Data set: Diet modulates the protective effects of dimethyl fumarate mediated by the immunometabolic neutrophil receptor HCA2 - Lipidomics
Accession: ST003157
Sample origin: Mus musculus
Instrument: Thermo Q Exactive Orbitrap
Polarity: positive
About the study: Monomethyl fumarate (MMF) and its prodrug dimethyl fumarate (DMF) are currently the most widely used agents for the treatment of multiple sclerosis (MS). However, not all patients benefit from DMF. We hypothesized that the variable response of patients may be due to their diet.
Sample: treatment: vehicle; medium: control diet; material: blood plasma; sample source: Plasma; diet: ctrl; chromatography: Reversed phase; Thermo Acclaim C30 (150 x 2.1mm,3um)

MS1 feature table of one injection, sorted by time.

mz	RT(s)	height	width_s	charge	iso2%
804.5916	727	8.0e5	16	1	-
563.4655	727	5.1e5	11	-	-
972.5456	727	4.3e5	14	1	-
828.5903	727	2.0e5	11	-	-
732.5543	727	1.7e5	13	-	-
850.6315	730	1.1e6	19	1	-
634.5416	730	8.9e5	13	-	-
794.5724	730	5.0e5	11	1	-
617.5150	730	4.9e5	10	-	-
599.5043	730	3.2e5	10	-	-
639.4970	732	3.8e6	16	1	9
691.5287	732	2.2e6	13	1	8
702.5449	732	1.6e6	16	1	-
770.5706	732	1.4e6	13	1	-
686.5733	732	7.4e5	10	1	-
629.5516	732	7.3e5	13	1	-
669.5465	732	4.0e5	10	1	-
1524.1745	732	3.8e5	10	1	-
792.5529	732	3.2e5	13	-	-
631.5665	732	3.0e5	13	-	-
1612.1564	732	2.9e5	19	1	-
655.4704	732	2.8e5	10	-	-
1546.1565	732	2.3e5	10	1	-
641.5883	732	1.7e5	10	-	-
1425.0880	732	1.6e5	10	-	-
637.5564	735	5.7e6	16	1	-
800.5600	735	5.4e6	13	1	13
822.5400	735	3.2e6	10	1	-
890.5271	735	1.3e6	13	1	-
958.5147	735	9.9e5	10	-	-
1411.1126	735	7.9e5	22	1	48
1556.1421	735	6.9e5	10	1	-
1451.1074	735	4.9e5	16	1	-
1477.1217	735	4.3e5	18	1	67
1026.5020	735	4.3e5	13	1	-
1564.1686	735	3.2e5	33	1	-
724.5275	735	3.0e5	13	1	-
1634.1453	735	3.0e5	13	-	-
1094.4909	735	3.0e5	10	-	-
1437.1257	735	2.8e5	16	1	-
584.5260	735	2.6e5	10	-	-
1636.1544	735	1.9e5	19	-	-
660.5573	737	4.1e6	15	1	11
589.4809	737	2.5e6	13	1	7
844.6189	737	2.1e6	30	1	-
643.5305	737	1.8e6	15	1	-
958.6907	737	1.6e6	15	1	-
589.5561	737	1.3e6	15	1	-
681.4861	737	1.3e6	13	1	-
625.5200	737	1.2e6	15	1	-
1385.0968	737	4.0e5	16	1	46
549.4883	737	3.9e5	15	1	-
980.6733	737	3.4e5	11	-	-
1308.0362	737	3.3e5	11	-	-
792.5889	740	1.7e6	20	1	-
886.5912	740	1.1e6	22	1	-
1465.1228	740	1.0e6	14	1	43
1461.1284	740	7.2e5	10	1	-
728.5600	740	6.0e5	22	1	-
701.5113	740	4.0e5	11	-	-
1578.1855	740	3.9e5	11	1	-
806.6061	740	1.8e5	30	-	-
770.6061	743	8.7e6	20	1	-
984.7056	743	2.2e6	15	1	25
796.5244	743	1.7e6	17	1	-
838.5682	743	9.3e5	20	1	-
1548.1692	743	7.1e5	15	1	42
796.5423	743	7.1e5	17	1	-
696.5571	743	6.8e5	10	-	-
605.5506	743	5.4e5	17	1	-
1570.1471	743	3.7e5	11	-	-
339.2892	743	3.5e5	17	-	-
1361.0939	743	2.9e5	17	-	-
1635.1453	743	2.8e5	19	-	-
1503.1361	743	2.7e5	17	-	-
1539.1555	743	2.5e5	13	-	-
976.7365	743	2.3e5	20	-	-
829.6786	743	2.1e5	22	-	-
1180.7295	743	1.9e5	17	2	-
822.6366	745	9.6e6	30	1	-
774.5418	745	4.0e6	15	1	14
611.5407	745	2.6e6	15	1	-
1526.8663	745	2.1e6	17	1	43
774.9295	745	1.7e6	17	2	-
1464.8948	745	1.3e6	14	1	65
1552.1719	745	1.1e6	12	1	56
1415.1052	745	1.0e6	12	1	37
1527.3701	745	9.7e5	14	2	-
1596.1340	745	9.3e5	12	1	-
2234.4588	745	8.0e5	12	1	103
1515.8764	745	6.3e5	14	2	-
1916.6864	745	6.1e5	9	-	-
1279.8248	745	5.6e5	26	1	-
801.6975	745	5.3e5	17	-	-
1618.2142	745	5.1e5	12	1	-
1151.2049	745	4.8e5	12	2	-
1905.6948	745	4.7e5	12	-	-
1174.7388	745	4.5e5	14	2	-
859.6652	745	3.6e5	17	-	-
1520.8589	745	3.6e5	14	1	-
1529.8774	745	3.5e5	12	-	-
392.2919	745	3.4e5	12	-	-
1453.1164	745	3.3e5	24	-	-
1622.2172	745	3.3e5	14	1	-
1164.2494	745	3.2e5	12	-	-
907.5746	745	3.0e5	20	1	-
1927.1669	745	3.0e5	12	1	-
1172.7343	745	2.6e5	12	2	-
1882.6753	745	2.4e5	17	-	-
1915.6736	745	2.4e5	12	-	-
1917.1766	745	2.4e5	17	-	-
855.6705	745	2.4e5	20	-	-
1162.6975	745	2.3e5	12	-	-
1904.6740	745	2.1e5	12	-	-
757.5580	745	1.8e5	42	-	-
393.2965	745	1.5e5	28	-	-
890.5862	749	2.9e6	25	1	-
1594.8570	749	8.3e5	20	1	42
888.6451	749	6.7e5	29	1	-
864.5092	749	6.4e5	17	1	-
686.5725	749	5.5e5	11	-	-
958.5732	749	4.9e5	22	1	-
932.4995	749	3.6e5	17	-	-
1194.2437	749	2.4e5	14	-	-
880.5580	749	1.9e5	17	-	-
1094.5480	749	1.7e5	23	-	-
1022.5659	749	1.6e5	19	-	-
928.6021	752	1.1e6	23	1	30
503.1076	752	9.2e5	12	-	-
727.1631	752	5.4e5	12	-	-
741.1970	752	5.1e5	12	-	-
1026.5610	752	2.5e5	22	1	-
954.5791	752	2.5e5	22	-	-
888.6003	752	2.3e5	23	-	-
1584.8302	752	2.3e5	17	-	-
832.6216	754	3.8e5	23	-	-
848.6524	757	9.4e6	20	1	17
807.6346	757	8.3e6	20	1	13
766.6111	757	3.0e6	26	1	9
870.6349	757	1.9e6	20	1	-
875.6235	757	7.5e5	11	-	-
704.5590	757	3.4e5	17	-	-
890.6615	757	3.1e5	31	-	-
717.5444	757	2.5e5	14	-	-
799.6366	760	3.4e6	37	-	-
884.6142	760	1.9e6	17	1	-
1500.8527	760	1.3e6	14	1	48
761.9221	760	1.0e6	14	2	-
934.6900	760	1.0e6	14	1	-
1568.8405	760	5.8e5	11	1	36
804.5896	760	3.3e5	11	-	-
1253.8101	760	2.9e5	11	1	-
864.6465	762	8.2e6	20	1	17
1208.0038	762	5.7e6	11	1	-
631.4706	762	1.4e6	11	-	-
313.2732	762	1.1e6	14	-	-
1438.8768	762	9.4e5	14	1	47
588.5324	762	8.0e5	11	-	-
781.6209	766	7.9e6	14	1	12
1377.0896	766	4.0e6	14	1	43
1234.0187	766	3.9e6	9	1	-
852.5699	766	3.9e6	17	1	14
886.6283	766	1.7e6	14	1	-
804.6266	766	1.6e6	20	1	-
1387.1106	766	9.1e5	11	1	-
849.6107	766	6.7e5	11	-	-
920.5549	766	5.8e5	11	-	-
725.5103	766	5.2e5	11	-	-
1155.7287	766	4.1e5	11	2	-
1261.0369	769	3.3e6	8	-	-
856.6431	769	2.3e6	18	1	-
337.2731	769	1.7e6	18	-	-
657.4845	769	1.6e6	12	-	-
1413.1260	769	1.5e6	12	1	-
716.5960	769	1.4e6	21	1	-
750.5401	769	1.3e6	12	-	-
1538.1483	769	1.0e6	12	-	-
960.7063	769	7.6e5	14	1	-
1400.1439	769	7.5e5	14	1	-
587.5396	769	7.2e5	12	-	-
798.5390	769	7.2e5	15	-	-
1524.1930	769	6.6e5	11	1	-
1546.1749	769	5.1e5	15	1	65
797.5897	769	4.3e5	22	2	-
914.6646	769	3.3e5	14	-	-
613.5554	771	6.1e6	12	1	12
1542.1822	771	5.1e6	15	1	47
1550.2088	771	4.5e6	15	1	48
788.5571	771	4.2e6	19	1	-
619.5293	771	3.5e6	12	1	-
1516.1650	771	2.3e6	12	1	50
776.5556	771	2.2e6	12	1	-
1564.1640	771	1.9e6	15	1	47
1560.2275	771	1.7e6	15	1	62
895.5771	771	1.5e6	31	1	-
339.2889	771	1.5e6	12	-	-
966.6957	771	1.4e6	12	1	-
1191.8943	771	1.2e6	15	-	-
1587.1433	771	1.2e6	12	-	-
1426.1577	771	7.1e5	12	-	-
1196.9067	771	5.9e5	15	-	-
872.5675	771	3.2e5	19	-	-
826.5711	774	4.9e6	19	1	21
1452.1727	774	4.7e6	13	1	49
1204.4021	774	3.4e6	16	2	-
1572.1913	774	2.9e6	15	1	69
811.1001	774	1.8e6	19	-	-
1582.2128	774	1.7e6	15	1	61
849.6218	774	1.5e6	16	-	-
751.5239	774	1.5e6	19	1	-
850.6272	774	1.5e6	19	1	-
1598.7142	774	1.5e6	13	-	-
1284.4194	774	1.3e6	13	-	-
1568.1901	774	1.2e6	13	-	-
1526.1936	774	1.2e6	15	-	-
1609.7361	774	1.1e6	13	2	-
874.6701	774	1.1e6	27	1	-
799.6068	774	1.0e6	19	2	-
847.6655	774	1.0e6	25	-	-
1588.2346	774	9.7e5	10	1	-
1238.4001	774	9.5e5	16	2	-
1193.9132	774	8.6e5	13	2	-
810.6777	774	8.1e5	19	-	-
1596.2478	774	7.7e5	13	-	-
1284.9187	774	7.6e5	16	-	-
1192.3955	774	7.3e5	15	1	-
1632.6974	774	6.9e5	13	-	-
1217.9153	774	6.8e5	22	-	-
1203.4175	774	6.3e5	16	-	-
1625.2225	774	6.3e5	25	-	-
1272.3880	774	5.6e5	16	2	-
915.6598	774	4.1e5	28	-	-
846.6728	774	2.7e5	19	-	-
1600.2874	778	6.7e6	13	1	-
826.6307	778	5.8e6	19	1	16
1215.9305	778	3.5e6	13	2	-
780.5904	778	3.2e6	16	-	-
990.7036	778	2.9e6	13	1	28
1666.1938	778	2.5e6	16	1	65
1644.3171	778	2.4e6	13	1	55
1689.2462	778	1.5e6	16	1	80
1249.9262	778	1.4e6	13	2	-
1227.4542	778	1.2e6	13	-	-
822.1241	778	1.1e6	16	1	-
1228.9584	778	9.7e5	13	-	-
1622.7633	778	9.2e5	13	-	-
1261.4517	778	8.2e5	10	2	-
1245.9119	778	6.0e5	10	-	-
1652.2496	778	5.0e5	16	-	-
1650.2200	778	4.2e5	13	-	-
1126.7638	778	2.9e5	25	-	-
852.6459	778	2.3e5	36	-	-
901.6378	781	4.6e6	20	1	18
892.6035	781	9.8e5	27	1	-
946.5737	784	2.2e6	27	1	16
868.5549	784	1.2e6	27	1	47
742.6108	784	1.2e6	22	1	-
969.6247	784	1.0e6	22	1	-
1082.5480	784	7.0e5	27	1	-
1037.6123	784	6.2e5	15	-	-
891.6090	784	4.6e5	13	-	-
1105.6023	784	4.4e5	15	-	-
817.6789	784	3.8e5	15	1	-
960.5926	784	3.6e5	27	1	-
918.6264	784	3.6e5	19	-	-
1028.5757	784	3.6e5	15	-	-
1150.5348	784	3.4e5	15	-	-
876.5714	784	2.8e5	47	-	-
936.5449	784	2.7e5	15	-	-
1177.5775	784	2.2e5	15	-	-
963.5647	784	2.1e5	22	-	-
1014.5630	788	9.7e5	31	1	-
803.6630	788	6.7e5	15	1	-
712.5873	788	3.5e5	12	-	-
898.6898	788	2.8e5	16	-	-
782.6554	788	2.5e5	12	-	-
1480.1382	788	2.5e5	12	-	-
691.5287	791	1.2e6	16	1	-
1482.9064	791	8.7e5	16	-	-
717.5445	791	6.9e5	16	1	-
1484.9156	791	6.1e5	19	1	-
929.7332	791	5.8e5	16	1	-
686.5743	791	5.1e5	12	1	-
879.6242	791	4.3e5	13	1	-
1505.8906	791	4.3e5	16	1	-
1189.7917	791	4.2e5	13	-	-
1500.9340	791	3.4e5	22	1	-
730.5756	793	7.9e6	15	1	11
589.5559	793	3.2e6	15	1	9
734.6065	793	9.6e5	22	1	15
663.5747	793	5.0e5	22	1	-
884.5772	793	4.0e5	24	1	-
1519.1886	793	3.3e5	13	-	-
627.5372	793	3.2e5	31	-	-
804.5905	793	1.7e5	22	-	-
907.5637	793	1.5e5	12	-	-
860.6143	796	7.1e6	15	1	-
904.6022	796	2.9e6	18	1	-
778.6186	796	2.9e6	15	1	26
1398.1494	796	2.6e6	12	1	41
698.2558	796	2.5e6	12	1	55
752.5578	796	1.8e6	15	1	-
875.6237	796	1.5e6	17	1	12
1424.1639	796	1.4e6	15	1	52
991.7070	796	1.1e6	12	-	-
774.5403	796	1.1e6	15	1	-
928.6025	796	1.0e6	20	1	25
738.6246	796	9.4e5	15	1	-
1395.1866	796	9.2e5	10	1	-
756.6358	796	7.4e5	15	1	-
760.6227	796	5.9e5	24	1	-
1421.2032	796	5.3e5	12	1	-
968.7118	796	4.7e5	15	1	-
852.5867	796	4.5e5	10	1	-
842.5262	796	4.5e5	12	-	-
1448.1647	796	4.4e5	10	1	51
910.5126	796	3.9e5	15	-	-
576.5712	796	3.5e5	15	1	-
772.5882	796	3.3e5	17	1	-
781.5591	796	3.3e5	28	-	-
804.5537	796	3.1e5	29	1	-
995.6581	796	3.0e5	22	1	-
894.5682	796	2.8e5	25	-	-
1628.2480	796	2.4e5	12	-	-
801.5618	796	2.1e5	10	-	-
865.5943	796	1.7e5	15	-	-
978.5012	796	1.5e5	12	-	-
605.5853	800	6.6e6	13	1	8
609.5344	800	4.1e6	13	-	-
1197.0865	800	2.2e6	9	-	-
626.5143	800	1.9e6	13	1	-
778.5769	800	1.3e6	15	1	-
569.5415	800	9.9e5	13	-	-
346.3332	800	8.3e5	13	-	-
844.6168	800	7.5e5	19	1	-
678.5280	800	7.4e5	13	-	-
299.2579	800	6.5e5	13	-	-
900.6851	800	4.2e5	17	1	-
943.6116	800	4.2e5	17	1	-
604.5786	800	3.8e5	11	-	-
1229.0644	800	2.8e5	13	-	-
1011.5990	800	2.8e5	19	1	-
996.5918	800	2.2e5	13	1	-
798.6385	803	4.1e6	25	1	9
746.5710	803	2.6e6	17	1	-
890.6653	803	1.0e6	21	1	27
605.5518	803	9.9e5	17	1	-
768.5534	803	5.8e5	17	1	-
837.6827	803	3.4e5	19	-	-
1255.0787	803	3.1e5	11	1	-
790.5369	803	2.8e5	13	1	-
645.5463	803	2.8e5	21	1	-
666.5804	803	2.5e5	10	-	-
858.5222	803	1.9e5	13	1	-
683.5031	803	1.9e5	27	-	-
912.6472	803	1.9e5	16	-	-
647.5022	803	1.6e5	10	-	-
667.5284	806	2.8e6	23	1	11
662.5735	806	5.9e5	28	-	-
1470.9082	806	4.8e5	14	1	41
603.4974	806	4.7e5	12	1	-
857.6406	806	2.4e5	22	1	-
1458.9063	806	1.8e5	21	1	45
641.5881	808	9.6e5	14	1	11
792.5918	808	7.4e5	14	1	-
942.6971	808	7.0e5	14	1	21
1492.8895	808	2.8e5	11	1	31
1359.8534	808	2.5e5	11	1	32
862.5945	808	2.3e5	10	-	-
1487.9353	808	2.2e5	9	-	-
782.6075	808	2.2e5	14	1	-
651.5724	808	1.5e5	11	-	-
830.6494	810	6.9e6	12	1	16
824.6533	810	4.7e6	24	1	14
790.6577	810	1.7e6	12	1	16
808.6696	810	1.4e6	10	1	15
628.6042	810	9.3e5	12	1	11
1496.9242	810	3.6e5	12	1	45
1518.9058	810	2.5e5	12	1	42
1337.8708	810	2.4e5	15	1	31
1513.9517	810	1.9e5	12	1	35
898.6379	810	1.6e5	12	1	-
629.5132	812	5.7e5	15	1	-
553.4604	812	4.8e5	13	1	-
548.5051	814	4.3e5	13	1	-
569.4346	814	2.8e5	13	1	-
852.6807	814	2.1e5	20	-	-
872.6542	816	2.2e6	20	1	-
765.5621	816	5.7e5	13	-	-
894.6376	816	2.9e5	25	1	-
1176.5541	816	1.8e5	25	1	-
972.5913	818	6.3e5	16	1	-
766.5742	818	4.8e5	14	1	-
806.6088	818	4.4e5	14	-	-
1040.5796	818	4.1e5	18	1	20
815.7174	818	1.7e5	18	-	-
990.7471	818	1.5e5	11	1	-
565.5679	820	2.7e6	14	1	7
665.5883	820	1.7e6	17	1	12
587.5497	820	1.7e6	14	1	-
